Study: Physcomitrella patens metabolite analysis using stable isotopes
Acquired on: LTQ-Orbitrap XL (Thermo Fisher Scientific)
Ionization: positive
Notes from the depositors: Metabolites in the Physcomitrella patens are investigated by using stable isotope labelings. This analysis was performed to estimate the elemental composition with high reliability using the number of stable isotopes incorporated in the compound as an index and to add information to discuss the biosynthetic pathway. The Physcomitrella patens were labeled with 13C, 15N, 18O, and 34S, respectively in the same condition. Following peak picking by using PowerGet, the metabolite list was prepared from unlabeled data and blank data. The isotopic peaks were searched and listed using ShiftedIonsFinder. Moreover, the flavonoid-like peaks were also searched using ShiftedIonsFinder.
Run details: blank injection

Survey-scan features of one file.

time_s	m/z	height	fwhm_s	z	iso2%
1311	102.091	1.1e5	22	-	-
1314	141.959	6.6e4	27	-	-
1316	182.985	1.5e5	45	-	-
1326	433.113	1.4e5	15	1	-
1337	171.149	1.6e5	45	-	-
1342	195.088	9.8e4	62	-	-
1344	158.003	1.9e5	13	-	-
1344	110.020	1.4e5	10	-	-
1346	158.961	1.6e5	15	-	-
1346	163.133	7.0e4	234	-	-
1346	149.045	4.9e4	75	-	-
1351	158.003	2.0e5	13	-	-
1351	158.961	1.6e5	12	-	-
1354	186.956	3.7e5	32	-	-
1354	110.020	1.5e5	50	-	-
1354	102.091	1.3e5	40	-	-
1354	111.020	6.5e4	52	-	-
1359	158.003	2.1e5	20	-	-
1359	171.149	1.5e5	17	-	-
1359	199.029	5.2e4	472	-	-
1359	102.034	4.1e4	32	-	-
1361	186.956	3.5e5	40	-	-
1361	149.045	4.6e4	17	-	-
1379	158.003	2.0e5	20	-	-
1379	102.091	1.3e5	50	-	-
1386	579.171	3.6e4	10	1	-
1389	141.959	6.9e4	28	-	-
1391	182.985	1.6e5	83	1	-
1391	436.342	4.2e4	1200	1	-
1391	200.996	3.1e4	15	-	-
1399	186.956	3.7e5	8	-	-
1401	158.961	1.7e5	53	-	-
1401	110.020	1.3e5	20	-	-
1401	199.988	9.1e4	25	1	-
1401	111.020	6.8e4	17	-	-
1404	195.088	9.0e4	33	-	-
1414	241.204	4.0e4	10	-	-
1419	110.020	1.2e5	15	-	-
1419	195.088	8.7e4	18	-	-
1422	172.133	3.5e4	20	1	-
1427	158.003	1.9e5	50	-	-
1427	158.961	1.6e5	10	-	-
1427	102.091	1.2e5	25	-	-
1429	171.149	1.5e5	70	-	-
1429	251.185	5.5e4	25	1	-
1432	110.020	1.4e5	38	-	-
1442	158.003	1.8e5	43	-	-
1442	102.091	1.3e5	23	-	-
1444	186.956	3.8e5	35	-	-
1444	199.988	9.3e4	22	1	-
1447	111.020	7.4e4	78	-	-
1449	158.961	1.9e5	33	-	-
1454	182.985	1.2e5	30	-	-
1474	102.091	1.2e5	53	-	-
1477	195.088	8.9e4	40	-	-
1480	158.003	1.8e5	41	-	-
1482	110.020	1.4e5	18	-	-
1485	171.149	1.4e5	18	-	-
1490	199.988	1.1e5	28	-	-
1500	158.961	2.0e5	20	-	-
1507	195.088	8.7e4	23	-	-
1518	158.003	1.6e5	20	-	-
1518	110.020	1.2e5	18	-	-
1518	102.091	1.2e5	13	-	-
1518	195.088	8.3e4	103	-	-
1523	149.045	1.4e5	30	1	5
1523	171.149	1.4e5	20	-	-
1525	158.961	2.0e5	18	-	-
1528	386.015	9.1e4	15	1	12
1528	190.071	4.8e4	25	1	6
1528	357.062	3.4e4	15	1	11
1528	252.046	3.3e4	33	-	-
1530	306.999	1.8e5	20	1	6
1530	302.020	1.2e5	18	1	6
1530	265.972	5.2e4	18	-	-
1535	313.107	3.3e4	13	-	-
1548	158.961	2.7e5	35	-	-
1550	141.959	5.2e4	205	-	-
1553	182.985	1.2e5	134	-	-
1555	303.884	4.2e4	20	-	-
1558	149.956	3.2e4	23	-	-
1560	186.956	4.7e5	96	-	-
1560	199.988	1.3e5	61	-	-
1560	112.018	4.9e4	23	-	-
1563	158.961	2.6e5	18	-	-
1568	163.133	1.9e5	13	1	-
1568	180.159	4.2e4	15	-	-
1571	158.003	1.7e5	33	-	-
1571	171.149	1.3e5	18	-	-
1571	110.020	1.2e5	51	-	-
1573	102.091	1.3e5	25	-	-
1583	158.961	1.4e5	35	-	-
1583	171.149	1.3e5	23	-	-
1586	110.020	1.2e5	63	-	-
1604	158.003	1.5e5	17	-	-
1604	163.133	4.7e4	200	-	-
1606	171.149	1.2e5	15	-	-
1606	102.091	1.2e5	50	-	-
1611	238.201	8.8e4	15	1	-
1611	151.096	4.9e4	15	-	-
1614	207.159	1.2e6	15	1	1
1614	224.186	8.9e5	15	1	1
1614	252.217	2.7e5	15	1	-
1626	171.149	1.3e5	43	-	-
1636	195.088	7.7e4	53	-	-
1652	102.091	1.2e5	18	-	-
1652	110.020	1.1e5	18	-	-
1659	171.149	1.3e5	59	-	-
1664	158.961	1.3e5	26	-	-
1675	199.988	6.3e4	18	-	-
1677	158.003	1.5e5	36	-	-
1680	102.091	1.2e5	41	-	-
1680	110.020	1.2e5	46	-	-
1698	141.959	4.0e4	129	-	-
1700	158.961	1.7e5	31	1	-
1705	186.956	4.5e5	18	-	-
1705	158.003	1.4e5	10	-	-
1705	199.988	1.2e5	21	1	-
1705	112.018	3.4e4	18	-	-
1718	158.003	1.3e5	31	-	-
1721	110.020	1.1e5	28	-	-
1734	171.149	1.2e5	46	-	-
1736	186.956	3.1e5	16	-	-
1739	102.091	1.3e5	18	-	-
1754	230.175	1.2e5	13	1	-
1757	158.003	1.3e5	108	-	-
1757	171.149	1.2e5	23	-	-
1762	199.988	9.2e4	23	1	-
1765	110.020	1.0e5	13	-	-
1767	186.956	4.7e5	28	1	1
1767	158.961	2.5e5	21	1	-
1767	102.092	1.1e5	18	-	-
1767	111.020	9.1e4	57	-	-
1767	112.018	4.3e4	15	-	-
1767	303.884	3.3e4	13	-	-
1778	102.091	1.4e5	67	-	-
1783	110.020	1.0e5	13	-	-
1793	171.149	1.1e5	44	-	-
1796	110.020	1.1e5	21	-	-
1801	158.961	1.1e5	21	-	-
1801	195.088	7.1e4	410	-	-
1809	182.985	9.0e4	18	-	-
1814	186.956	5.1e5	38	-	-
1814	158.961	2.8e5	15	1	-
1814	303.884	3.9e4	23	-	-
1814	149.956	3.7e4	10	-	-
1819	141.959	4.6e4	118	-	-
1847	110.020	1.0e5	13	-	-
1852	186.956	3.3e5	21	-	-
1852	102.091	1.6e5	26	-	-
1852	171.149	1.1e5	56	-	-
1855	110.020	1.0e5	10	-	-
1862	158.003	1.0e5	209	-	-
1870	102.091	1.4e5	10	-	-
1878	102.091	1.6e5	43	-	-
1888	186.956	2.8e5	43	-	-
1893	244.191	9.2e5	12	1	1
1893	226.180	1.8e5	12	1	-
1893	289.249	7.2e4	12	1	-
1898	171.149	1.0e5	28	-	-
1903	110.020	9.8e4	22	-	-
1913	158.961	1.4e5	13	-	-
1913	171.149	1.1e5	113	-	-
1926	102.091	1.6e5	38	-	-
1926	110.020	9.8e4	51	-	-
1931	186.956	2.9e5	59	-	-
1934	158.961	1.5e5	72	-	-
1934	111.020	6.2e4	373	-	-
1967	102.091	1.7e5	13	-	-
1977	232.980	8.2e4	43	-	-
1980	343.295	1.3e5	10	1	-
1982	102.091	1.8e5	28	-	-
1990	110.020	8.6e4	13	-	-
1998	110.020	8.0e4	10	-	-
2000	186.956	2.2e5	33	-	-
2000	158.961	1.0e5	38	1	-
2000	191.164	4.8e4	15	-	-
2013	102.091	1.5e5	18	-	-
2044	171.149	9.0e4	128	-	-
2054	237.185	5.4e4	13	1	-
2062	141.958	3.4e4	328	-	-
2069	186.956	1.8e5	13	-	-
2077	186.956	2.0e5	38	-	-
2077	158.961	9.2e4	210	-	-
2084	110.020	7.9e4	33	-	-
2087	222.170	4.1e4	15	1	-
2087	355.230	3.2e4	440	-	-
2089	205.143	1.3e5	15	1	-
2092	102.091	1.7e5	13	-	-
2102	102.091	1.9e5	33	-	-
2112	228.195	5.4e4	8	-	-
2127	259.238	3.3e4	22	1	-
2130	228.195	6.2e5	22	1	1
2130	273.253	1.0e5	22	1	-
2135	186.956	1.6e5	37	-	-
2139	223.063	1.3e6	17	1	9
2139	224.063	1.7e5	22	1	5
2167	102.091	1.9e5	15	-	-
2167	272.222	3.3e4	13	-	-
2180	102.091	1.8e5	33	-	-
